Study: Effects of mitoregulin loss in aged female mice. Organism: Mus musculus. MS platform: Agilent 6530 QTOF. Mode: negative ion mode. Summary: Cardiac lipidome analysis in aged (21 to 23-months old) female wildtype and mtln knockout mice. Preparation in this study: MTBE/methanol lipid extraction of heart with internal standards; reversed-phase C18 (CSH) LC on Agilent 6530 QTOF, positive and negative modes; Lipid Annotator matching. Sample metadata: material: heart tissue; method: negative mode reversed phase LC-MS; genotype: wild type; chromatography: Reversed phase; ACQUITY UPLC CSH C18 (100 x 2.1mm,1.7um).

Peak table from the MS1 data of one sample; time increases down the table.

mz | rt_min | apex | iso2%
805.6 | 12.88 | 2.9e2 | -
147.0 | 12.89 | 5.1e2 | -
276.8 | 12.93 | 3.8e2 | -
874.6 | 12.93 | 2.5e2 | -
789.5 | 13.06 | 2.8e2 | -
1164.9 | 13.07 | 4.4e2 | -
1501.0 | 13.08 | 3.5e2 | -
162.8 | 13.09 | 4.0e2 | -
739.0 | 13.10 | 5.0e2 | -
738.5 | 13.10 | 4.8e2 | -
763.5 | 13.12 | 3.3e2 | -
1500.0 | 13.13 | 4.0e2 | -
1190.4 | 13.13 | 3.1e2 | -
772.5 | 13.14 | 3.7e2 | -
585.3 | 13.15 | 2.7e2 | -
181.1 | 13.16 | 3.5e2 | -
805.6 | 13.18 | 2.6e2 | -
1226.9 | 13.20 | 3.5e2 | -
1450.0 | 13.38 | 3.2e2 | -
855.6 | 13.41 | 2.5e2 | -
1480.0 | 13.45 | 3.0e2 | -
585.3 | 13.55 | 3.7e2 | -
491.4 | 13.55 | 3.1e2 | -
405.3 | 13.55 | 2.8e2 | -
378.3 | 13.57 | 4.2e2 | -
175.0 | 13.57 | 3.8e2 | -
103.0 | 13.58 | 3.2e2 | -
763.5 | 13.59 | 2.7e2 | -
976.8 | 13.63 | 3.3e2 | -
792.5 | 13.65 | 2.6e2 | -
1404.0 | 13.72 | 3.4e2 | -
194.9 | 13.78 | 3.7e2 | -
175.0 | 13.99 | 4.6e2 | -
378.3 | 13.99 | 3.8e2 | -
405.3 | 13.99 | 3.4e2 | -
316.9 | 14.03 | 2.9e2 | -
379.3 | 14.04 | 4.4e2 | -
233.0 | 14.04 | 3.8e2 | -
792.5 | 14.05 | 2.8e2 | -
103.0 | 14.08 | 4.3e2 | -
958.9 | 14.19 | 4.6e2 | -
194.9 | 14.32 | 4.7e2 | -
802.6 | 14.35 | 2.5e2 | -
405.3 | 14.38 | 3.9e2 | -
491.4 | 14.38 | 3.1e2 | -
233.0 | 14.40 | 4.0e2 | -
585.3 | 14.41 | 3.2e2 | -
175.0 | 14.42 | 3.8e2 | -
103.0 | 14.47 | 3.3e2 | -
262.9 | 14.50 | 2.9e2 | -
194.9 | 14.51 | 3.6e2 | -
789.5 | 14.56 | 3.3e2 | -
775.5 | 14.56 | 3.3e2 | -
380.7 | 14.56 | 3.2e2 | -
874.6 | 14.56 | 3.0e2 | -
932.9 | 14.57 | 4.6e2 | -
805.6 | 14.57 | 3.2e2 | -
491.4 | 14.57 | 2.5e2 | -
230.0 | 14.60 | 2.8e2 | -
130.0 | 14.62 | 5.3e2 | -
179.1 | 14.62 | 2.8e2 | -
868.6 | 14.66 | 3.0e2 | -
789.5 | 14.69 | 3.8e2 | -
826.6 | 14.71 | 5.5e2 | -
802.6 | 14.73 | 5.3e2 | -
834.6 | 14.73 | 3.0e2 | -
772.5 | 14.74 | 4.7e2 | -
874.6 | 14.74 | 3.5e2 | -
832.6 | 14.74 | 3.5e2 | -
767.5 | 14.74 | 3.2e2 | -
855.6 | 14.75 | 4.5e2 | -
876.6 | 14.75 | 3.6e2 | -
778.6 | 14.75 | 3.4e2 | -
803.6 | 14.76 | 2.5e2 | -
1324.1 | 14.79 | 3.3e2 | -
830.6 | 14.81 | 4.6e2 | -
747.5 | 14.82 | 5.1e2 | -
181.1 | 14.83 | 3.7e2 | -
160.8 | 14.89 | 3.4e2 | -
197.8 | 14.90 | 4.1e2 | -
162.8 | 14.90 | 3.4e2 | -
380.7 | 14.92 | 5.3e2 | -
289.7 | 14.94 | 2.6e2 | -
287.7 | 14.95 | 3.6e2 | -
252.8 | 14.98 | 3.7e2 | -
100.9 | 14.98 | 3.1e2 | -
379.7 | 15.02 | 3.3e2 | -
341.9 | 15.06 | 3.9e2 | -
448.6 | 15.17 | 3.7e2 | -
119.9 | 15.18 | 4.2e2 | -
802.6 | 15.22 | 2.4e2 | -
446.6 | 15.26 | 5.3e2 | -
230.0 | 15.37 | 2.5e2 | -
103.0 | 15.47 | 3.1e2 | -
194.9 | 15.52 | 3.8e2 | -
103.0 | 15.66 | 2.7e2 | -
130.0 | 15.69 | 4.1e2 | -
762.5 | 15.71 | 2.6e2 | -
854.6 | 15.90 | 2.6e2 | -
446.6 | 16.07 | 2.8e2 | -
446.6 | 16.44 | 3.2e2 | -
380.7 | 16.50 | 2.6e2 | -
339.2 | 16.66 | 2.8e2 | -
249.0 | 16.80 | 3.5e2 | -
791.5 | 16.91 | 3.0e2 | -
491.4 | 16.91 | 2.8e2 | -
147.0 | 16.92 | 3.0e2 | -
446.6 | 17.02 | 2.5e2 | -
147.0 | 17.30 | 3.3e2 | -
311.2 | 17.32 | 4.5e2 | -
378.3 | 17.34 | 3.5e2 | -
491.4 | 17.34 | 3.2e2 | -
791.5 | 17.39 | 2.7e2 | -
325.2 | 17.52 | 4.6e2 | -
446.6 | 17.52 | 2.7e2 | -
379.3 | 17.53 | 4.8e2 | -
380.7 | 17.61 | 5.2e2 | -
791.5 | 17.63 | 3.2e2 | -
384.9 | 17.66 | 3.8e2 | -
